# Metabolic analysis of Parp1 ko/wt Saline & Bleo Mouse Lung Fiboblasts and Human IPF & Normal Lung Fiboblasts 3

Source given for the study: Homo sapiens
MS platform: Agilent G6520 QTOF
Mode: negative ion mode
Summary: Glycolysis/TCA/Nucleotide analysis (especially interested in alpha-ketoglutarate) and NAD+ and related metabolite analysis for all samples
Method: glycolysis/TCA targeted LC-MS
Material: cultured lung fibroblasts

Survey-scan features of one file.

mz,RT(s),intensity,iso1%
364.887,1065,9.5e2,-
171.137,1065,8.4e2,-
198.955,1065,5.0e2,-
196.904,1065,4.6e2,-
313.909,1066,7.8e2,-
130.087,1066,6.6e2,-
433.298,1066,5.7e2,-
982.390,1067,7.5e2,-
260.916,1067,4.5e2,-
116.970,1068,9.1e2,-
281.247,1068,7.9e2,-
214.916,1069,5.0e2,-
248.045,1069,4.6e2,-
292.891,1070,9.4e2,-
174.987,1070,7.4e2,-
332.915,1070,7.2e2,-
285.100,1071,9.0e2,-
162.838,1071,4.8e2,-
314.902,1072,6.6e2,-
192.956,1072,4.9e2,-
150.935,1072,4.7e2,-
310.903,1073,9.3e2,-
193.055,1073,8.9e2,-
882.022,1073,6.5e2,-
314.907,1074,6.8e2,-
337.895,1074,5.7e2,-
270.939,1074,4.8e2,-
310.898,1075,5.5e2,-
276.928,1075,4.6e2,-
160.838,1075,4.5e2,-
121.031,1076,9.0e2,-
257.822,1076,5.5e2,-
1005.970,1078,9.1e2,-
257.925,1078,6.4e2,-
909.048,1078,4.8e2,-
635.354,1078,4.8e2,-
332.915,1079,4.5e2,-
292.893,1080,7.6e2,-
581.960,1080,6.4e2,-
260.920,1080,4.9e2,-
